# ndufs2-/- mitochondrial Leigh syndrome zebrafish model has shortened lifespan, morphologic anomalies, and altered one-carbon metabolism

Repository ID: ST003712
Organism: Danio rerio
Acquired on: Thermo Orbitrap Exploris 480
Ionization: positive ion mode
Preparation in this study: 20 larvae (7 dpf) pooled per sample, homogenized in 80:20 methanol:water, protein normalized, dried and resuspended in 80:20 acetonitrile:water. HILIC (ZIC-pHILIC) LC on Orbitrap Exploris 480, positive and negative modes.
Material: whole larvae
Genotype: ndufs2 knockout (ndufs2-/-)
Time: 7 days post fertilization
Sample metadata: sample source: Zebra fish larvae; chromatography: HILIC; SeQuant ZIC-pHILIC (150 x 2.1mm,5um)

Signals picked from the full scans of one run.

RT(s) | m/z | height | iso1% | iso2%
63 | 622.402 | 4.4e5 | - | -
63 | 724.471 | 4.3e5 | - | -
63 | 838.635 | 4.2e5 | - | -
63 | 887.567 | 3.7e5 | - | -
63 | 165.113 | 3.7e5 | - | -
64 | 750.602 | 1.1e6 | - | -
64 | 623.505 | 9.4e5 | 57 | -
64 | 760.619 | 8.2e5 | - | -
64 | 814.690 | 6.5e5 | - | -
64 | 762.545 | 6.2e5 | - | -
64 | 806.605 | 5.2e5 | - | -
64 | 88.062 | 4.4e5 | - | -
64 | 881.518 | 3.9e5 | - | -
64 | 760.540 | 3.6e5 | - | -
66 | 652.413 | 1.6e6 | 20 | -
66 | 719.543 | 1.1e6 | - | -
66 | 751.548 | 1.1e6 | - | -
66 | 548.365 | 1.0e6 | - | -
66 | 446.297 | 9.0e5 | - | -
66 | 504.339 | 8.9e5 | - | -
66 | 811.670 | 8.7e5 | 52 | -
66 | 741.527 | 7.3e5 | - | -
66 | 664.821 | 7.3e5 | - | -
66 | 904.594 | 6.6e5 | - | -
66 | 565.364 | 6.5e5 | - | -
66 | 699.842 | 6.1e5 | - | -
66 | 673.627 | 6.0e5 | - | -
66 | 790.609 | 5.5e5 | - | -
66 | 666.428 | 5.3e5 | - | -
66 | 706.586 | 5.1e5 | - | -
66 | 623.063 | 4.6e5 | - | -
66 | 840.624 | 4.4e5 | - | -
66 | 647.211 | 4.2e5 | - | -
66 | 474.328 | 4.2e5 | - | -
66 | 893.659 | 3.8e5 | - | -
66 | 430.302 | 3.7e5 | - | -
66 | 702.545 | 3.7e5 | - | -
66 | 817.628 | 3.6e5 | - | -
67 | 490.323 | 8.0e5 | - | -
67 | 328.234 | 4.2e5 | - | -
67 | 740.465 | 3.4e5 | - | -
67 | 682.431 | 3.4e5 | - | -
67 | 844.656 | 2.7e5 | - | -
69 | 460.313 | 8.2e5 | - | -
69 | 682.231 | 6.3e5 | - | -
69 | 655.815 | 5.9e5 | - | -
70 | 608.386 | 1.2e6 | 37 | -
70 | 625.520 | 1.1e6 | - | -
70 | 713.561 | 8.3e5 | 55 | -
70 | 416.286 | 7.8e5 | - | -
70 | 484.437 | 5.0e5 | - | -
71 | 426.359 | 1.7e6 | 27 | -
71 | 456.406 | 1.5e6 | 33 | -
71 | 675.545 | 1.5e6 | 38 | -
71 | 689.561 | 1.4e6 | 35 | -
71 | 740.524 | 1.3e6 | - | -
71 | 738.508 | 1.2e6 | - | -
71 | 790.540 | 1.2e6 | - | -
71 | 472.343 | 1.0e6 | 37 | -
71 | 402.271 | 1.0e6 | - | -
71 | 717.592 | 1.0e6 | - | -
71 | 813.686 | 1.0e6 | - | -
71 | 652.539 | 7.5e5 | - | -
71 | 731.607 | 7.5e5 | 46 | -
71 | 534.349 | 6.4e5 | - | -
71 | 372.260 | 6.3e5 | - | -
71 | 346.235 | 6.0e5 | - | -
71 | 880.514 | 5.0e5 | - | -
71 | 646.402 | 4.1e5 | - | -
71 | 414.359 | 4.0e5 | - | -
71 | 599.505 | 4.0e5 | - | -
71 | 735.603 | 3.9e5 | - | -
71 | 905.597 | 3.8e5 | - | -
71 | 180.102 | 3.2e5 | - | -
71 | 819.575 | 2.9e5 | - | -
71 | 664.420 | 2.6e5 | - | -
71 | 774.545 | 2.2e5 | - | -
73 | 627.536 | 1.6e6 | 45 | -
73 | 722.514 | 8.8e5 | - | -
73 | 358.244 | 8.3e5 | - | -
73 | 808.514 | 7.6e5 | 57 | -
73 | 446.328 | 5.6e5 | - | -
73 | 902.578 | 4.4e5 | - | -
73 | 258.280 | 3.1e5 | - | -
73 | 885.551 | 2.8e5 | - | -
74 | 217.155 | 1.0e6 | - | -
74 | 626.524 | 5.0e5 | - | -
74 | 325.249 | 4.7e5 | - | -
74 | 297.191 | 4.0e5 | - | -
74 | 719.571 | 3.7e5 | - | -
74 | 632.387 | 3.0e5 | - | -
76 | 429.378 | 1.4e6 | - | -
76 | 314.218 | 6.2e5 | - | -
76 | 172.134 | 5.7e5 | - | -
76 | 718.595 | 5.4e5 | - | -
76 | 703.554 | 3.1e5 | - | -
76 | 506.318 | 3.0e5 | - | -
76 | 767.533 | 2.5e5 | - | -
76 | 858.527 | 2.4e5 | - | -
76 | 113.116 | 2.3e5 | - | -
76 | 603.536 | 1.9e5 | - | -
79 | 371.229 | 1.3e6 | - | -
79 | 199.181 | 7.7e5 | - | -
79 | 253.165 | 6.0e5 | - | -
79 | 443.386 | 6.0e5 | - | -
79 | 441.370 | 5.0e5 | - | -
79 | 270.192 | 4.0e5 | - | -
79 | 90.092 | 3.4e5 | - | -
79 | 814.538 | 3.3e5 | - | -
79 | 864.577 | 3.2e5 | - | -
79 | 208.170 | 2.3e5 | - | -
80 | 569.344 | 1.0e6 | - | -
80 | 552.404 | 9.4e5 | - | -
80 | 750.536 | 7.5e5 | - | -
80 | 321.132 | 7.4e5 | - | -
80 | 365.158 | 7.4e5 | - | -
80 | 415.255 | 6.4e5 | - | -
80 | 602.376 | 5.9e5 | - | -
80 | 349.184 | 5.2e5 | - | -
80 | 190.144 | 4.1e5 | - | -
80 | 723.594 | 4.0e5 | - | -
80 | 86.729 | 4.0e5 | - | -
80 | 453.211 | 4.0e5 | - | -
80 | 436.380 | 3.3e5 | - | -
80 | 570.357 | 2.9e5 | - | -
80 | 538.388 | 2.9e5 | - | -
80 | 439.354 | 2.9e5 | - | -
80 | 136.112 | 2.8e5 | - | -
80 | 462.292 | 2.6e5 | - | -
81 | 424.343 | 9.6e5 | - | -
81 | 514.323 | 8.8e5 | - | -
81 | 558.350 | 8.6e5 | - | -
81 | 305.158 | 7.7e5 | - | -
81 | 398.328 | 6.9e5 | - | -
81 | 331.260 | 6.8e5 | - | -
81 | 724.529 | 6.4e5 | - | -
81 | 409.185 | 6.3e5 | - | -
81 | 688.529 | 4.6e5 | - | -
81 | 588.360 | 4.1e5 | - | -
81 | 791.565 | 3.7e5 | - | -
81 | 111.092 | 3.7e5 | - | -
81 | 186.113 | 3.4e5 | - | -
81 | 725.558 | 3.2e5 | - | -
81 | 484.331 | 2.9e5 | - | -
81 | 494.362 | 2.6e5 | - | -
81 | 447.331 | 2.0e5 | - | -
83 | 230.248 | 1.1e6 | - | -
83 | 372.312 | 4.5e5 | - | -
83 | 196.097 | 4.4e5 | - | -
83 | 383.332 | 2.9e5 | - | -
83 | 332.332 | 2.9e5 | - | -
83 | 362.193 | 2.7e5 | - | -
83 | 172.153 | 2.2e5 | - | -
84 | 261.132 | 8.3e5 | - | -
84 | 277.106 | 7.3e5 | - | -
86 | 220.119 | 1.4e6 | - | -
86 | 470.297 | 7.6e5 | - | -
86 | 274.177 | 5.6e5 | - | -
86 | 500.308 | 5.3e5 | - | -
86 | 157.170 | 5.3e5 | - | -
86 | 544.334 | 4.9e5 | - | -
86 | 544.341 | 3.6e5 | - | -
86 | 371.328 | 3.6e5 | - | -
86 | 317.244 | 2.9e5 | - | -
86 | 272.259 | 2.4e5 | - | -
86 | 574.345 | 2.3e5 | - | -
87 | 217.105 | 1.7e6 | - | -
87 | 233.150 | 1.5e6 | - | -
87 | 651.536 | 1.5e6 | - | -
87 | 401.346 | 1.3e6 | - | -
87 | 520.341 | 1.2e6 | 30 | -
87 | 484.332 | 7.4e5 | - | -
87 | 415.354 | 6.8e5 | - | -
87 | 274.275 | 6.5e5 | - | -
87 | 426.271 | 6.2e5 | - | -
87 | 542.326 | 6.0e5 | - | -
87 | 839.565 | 4.7e5 | - | -
87 | 761.614 | 4.7e5 | - | -
87 | 518.323 | 4.4e5 | - | -
87 | 750.603 | 4.2e5 | - | -
87 | 368.426 | 4.1e5 | - | -
87 | 132.102 | 3.9e5 | - | -
87 | 215.128 | 3.9e5 | - | -
87 | 212.176 | 3.4e5 | - | -
87 | 196.134 | 3.0e5 | - | -
87 | 418.266 | 2.9e5 | - | -
87 | 759.639 | 2.7e5 | - | -
87 | 425.347 | 2.7e5 | - | -
87 | 472.401 | 2.5e5 | - | -
87 | 896.773 | 2.0e5 | - | -
89 | 750.545 | 1.7e6 | - | -
89 | 233.079 | 8.1e5 | - | -
89 | 212.150 | 7.8e5 | - | -
89 | 494.325 | 6.0e5 | - | -
89 | 504.307 | 5.1e5 | - | -
89 | 218.139 | 4.8e5 | - | -
89 | 88.112 | 4.3e5 | - | -
89 | 456.282 | 4.1e5 | - | -
89 | 382.245 | 3.8e5 | - | -
89 | 673.426 | 3.3e5 | - | -
89 | 534.297 | 3.2e5 | - | -
89 | 368.280 | 3.0e5 | - | -
89 | 753.564 | 2.6e5 | - | -
89 | 546.356 | 2.5e5 | - | -
89 | 83.061 | 2.4e5 | - | -
89 | 580.435 | 2.3e5 | - | -
89 | 374.239 | 2.1e5 | - | -
89 | 650.397 | 1.8e5 | - | -
90 | 198.053 | 1.7e6 | - | -
90 | 192.157 | 6.8e5 | - | -
90 | 239.080 | 5.6e5 | - | -
90 | 156.139 | 5.5e5 | - | -
90 | 527.298 | 5.4e5 | - | -
90 | 526.379 | 4.7e5 | - | -
90 | 222.053 | 3.8e5 | - | -
90 | 480.346 | 3.7e5 | - | -
90 | 412.255 | 3.5e5 | - | -
90 | 392.281 | 3.1e5 | - | -
90 | 797.655 | 2.4e5 | - | -
90 | 863.637 | 2.4e5 | - | -
92 | 300.291 | 1.4e6 | - | -
92 | 176.129 | 7.7e5 | - | -
92 | 444.370 | 5.5e5 | - | -
92 | 214.142 | 3.8e5 | - | -
92 | 344.255 | 2.3e5 | - | -
93 | 400.330 | 1.1e6 | - | -
93 | 471.389 | 9.8e5 | - | -
93 | 86.097 | 6.0e5 | - | -
93 | 508.341 | 5.9e5 | - | -
93 | 585.362 | 5.7e5 | - | -
93 | 356.281 | 4.8e5 | - | -
93 | 358.296 | 4.3e5 | - | -
93 | 1082.651 | 4.1e5 | 65 | -
93 | 486.292 | 3.4e5 | - | -
93 | 643.415 | 3.1e5 | - | -
93 | 268.264 | 2.7e5 | - | -
93 | 218.176 | 2.6e5 | - | -
93 | 366.265 | 2.5e5 | - | -
93 | 530.318 | 2.4e5 | - | -
93 | 462.323 | 2.2e5 | - | -
94 | 343.296 | 1.7e6 | 18 | -
94 | 219.135 | 7.8e5 | - | -
94 | 416.338 | 7.4e5 | - | -
94 | 331.206 | 7.1e5 | - | -
94 | 143.082 | 6.1e5 | - | -
94 | 303.229 | 4.3e5 | - | -
94 | 436.307 | 3.4e5 | - | -
94 | 205.119 | 3.1e5 | - | -
94 | 442.266 | 2.8e5 | - | -
94 | 528.310 | 2.8e5 | - | -
94 | 963.644 | 2.7e5 | - | -
94 | 491.315 | 2.0e5 | - | -
96 | 134.082 | 1.7e6 | - | -
96 | 480.310 | 1.6e6 | 30 | -
96 | 466.330 | 1.5e6 | 31 | -
96 | 498.348 | 1.1e6 | - | -
96 | 464.315 | 9.3e5 | 30 | -
96 | 240.233 | 9.0e5 | - | -
96 | 760.564 | 7.8e5 | 39 | -
96 | 1014.634 | 5.2e5 | 62 | -
96 | 497.295 | 5.0e5 | - | -
96 | 435.348 | 4.6e5 | - | -
96 | 301.286 | 4.4e5 | - | -
96 | 656.399 | 4.4e5 | - | -
96 | 116.071 | 4.3e5 | - | -
96 | 344.280 | 4.1e5 | - | -
96 | 301.294 | 3.9e5 | - | -
96 | 518.324 | 3.7e5 | - | -
96 | 553.336 | 3.6e5 | - | -
96 | 512.372 | 3.4e5 | - | -
96 | 370.296 | 3.3e5 | - | -
96 | 452.315 | 3.0e5 | - | -
96 | 520.281 | 2.6e5 | - | -
96 | 236.150 | 2.1e5 | - | -
96 | 310.311 | 1.9e5 | - | -
97 | 468.310 | 1.6e6 | 20 | -
97 | 313.275 | 1.2e6 | 27 | -
97 | 384.276 | 9.8e5 | 26 | -
97 | 386.291 | 9.6e5 | - | -
97 | 388.307 | 9.5e5 | - | -
97 | 260.161 | 7.3e5 | - | -
97 | 478.294 | 7.0e5 | - | -
97 | 410.291 | 6.9e5 | - | -
97 | 328.249 | 6.8e5 | - | -
97 | 227.176 | 6.2e5 | - | -
97 | 436.283 | 5.3e5 | - | -
97 | 815.703 | 4.7e5 | - | -
97 | 440.315 | 4.4e5 | - | -
97 | 414.323 | 4.4e5 | - | -
97 | 317.190 | 4.3e5 | - | -
97 | 476.276 | 4.2e5 | - | -
97 | 302.306 | 3.9e5 | - | -
97 | 342.265 | 3.6e5 | - | -
97 | 935.613 | 3.5e5 | - | -
97 | 412.307 | 3.3e5 | - | -
97 | 468.346 | 3.3e5 | - | -
97 | 304.301 | 2.7e5 | - | -
97 | 725.533 | 2.5e5 | - | -
97 | 381.316 | 2.4e5 | - | -
97 | 583.326 | 2.1e5 | - | -
99 | 360.276 | 1.7e6 | - | -
99 | 312.218 | 1.5e6 | - | -
99 | 226.181 | 1.5e6 | - | -
99 | 358.260 | 1.4e6 | 17 | -
99 | 104.071 | 1.3e6 | - | -
99 | 382.260 | 1.2e6 | - | -
99 | 190.144 | 1.0e6 | - | -
99 | 316.224 | 1.0e6 | - | -
99 | 534.314 | 9.8e5 | - | -
99 | 300.218 | 9.7e5 | - | -
99 | 172.097 | 9.3e5 | - | -
99 | 490.287 | 9.1e5 | - | -
99 | 316.249 | 8.8e5 | - | -
99 | 333.174 | 8.3e5 | - | -
99 | 244.191 | 8.0e5 | - | -
99 | 374.291 | 7.6e5 | - | -
99 | 266.197 | 6.7e5 | - | -
99 | 384.224 | 6.0e5 | - | -
99 | 284.332 | 5.4e5 | - | -
99 | 366.203 | 3.4e5 | - | -
99 | 583.257 | 3.3e5 | - | -
99 | 500.279 | 2.8e5 | - | -
100 | 332.244 | 1.6e6 | 16 | -
100 | 356.244 | 1.4e6 | - | -
100 | 275.143 | 9.1e5 | - | -
100 | 552.338 | 5.5e5 | - | -
100 | 298.098 | 4.7e5 | - | -
100 | 475.341 | 4.1e5 | - | -
100 | 120.066 | 3.8e5 | - | -
102 | 570.284 | 9.6e5 | - | -
102 | 123.056 | 8.9e5 | - | -
102 | 790.561 | 6.1e5 | - | -
102 | 498.284 | 5.6e5 | - | -
102 | 211.120 | 5.3e5 | - | -
102 | 812.546 | 4.9e5 | 43 | -
102 | 810.530 | 4.8e5 | - | -
102 | 274.202 | 4.8e5 | - | -
102 | 746.535 | 4.0e5 | - | -
102 | 880.515 | 3.6e5 | 81 | -
102 | 809.517 | 3.3e5 | - | -
102 | 274.075 | 3.2e5 | - | -
102 | 858.528 | 2.2e5 | - | -
102 | 554.346 | 2.0e5 | - | -
102 | 328.213 | 1.9e5 | - | -
103 | 330.228 | 5.5e5 | - | -
103 | 762.530 | 4.6e5 | 42 | -
103 | 272.186 | 4.3e5 | - | -
103 | 402.235 | 3.0e5 | - | -
103 | 92.950 | 2.2e5 | - | -
104 | 902.578 | 1.7e5 | - | -
104 | 840.625 | 1.7e5 | 65 | -
106 | 153.139 | 1.4e5 | - | -
107 | 857.589 | 1.6e5 | - | -
107 | 836.525 | 1.4e5 | - | -
107 | 842.641 | 1.2e5 | - | -
107 | 776.619 | 1.0e5 | - | -
107 | 706.586 | 1.0e5 | - | -
109 | 84.510 | 5.6e5 | - | -
109 | 89.731 | 5.4e5 | - | -
109 | 258.171 | 4.2e5 | - | -
109 | 838.609 | 2.3e5 | 79 | -
109 | 846.672 | 2.3e5 | 59 | -
109 | 170.093 | 2.0e5 | - | -
109 | 844.656 | 1.9e5 | - | -
109 | 817.628 | 1.9e5 | - | -
109 | 704.524 | 1.6e5 | - | -
109 | 838.635 | 1.5e5 | - | -
109 | 791.612 | 1.4e5 | - | -
109 | 755.633 | 1.4e5 | - | -
109 | 84.511 | 1.4e5 | - | -
109 | 200.184 | 1.3e5 | - | -
109 | 755.543 | 1.3e5 | - | -
109 | 848.619 | 1.3e5 | - | -
109 | 866.630 | 1.3e5 | - | -
109 | 796.623 | 1.3e5 | - | -
109 | 806.606 | 1.3e5 | - | -
109 | 692.524 | 1.2e5 | - | -
109 | 87.401 | 1.2e5 | - | -
109 | 802.634 | 1.1e5 | - | -
109 | 84.398 | 1.1e5 | - | -
109 | 226.776 | 1.1e5 | - | -
109 | 89.843 | 1.1e5 | - | -
109 | 86.953 | 1.1e5 | - | -
109 | 804.592 | 1.0e5 | - | -
109 | 190.148 | 9.1e4 | - | -
110 | 760.564 | 4.2e5 | - | -
110 | 167.093 | 1.9e5 | - | -
110 | 416.216 | 1.6e5 | - | -
110 | 704.561 | 1.2e5 | - | -
110 | 905.597 | 1.1e5 | - | -
110 | 512.469 | 1.0e5 | - | -
110 | 832.656 | 8.9e4 | - | -
110 | 89.842 | 8.5e4 | - | -
112 | 275.069 | 1.5e5 | - | -
113 | 716.561 | 8.9e4 | - | -
114 | 816.625 | 3.2e5 | - | -
114 | 893.660 | 1.7e5 | - | -
114 | 761.618 | 1.5e5 | - | -
114 | 695.360 | 1.4e5 | - | -
114 | 897.776 | 1.4e5 | - | -
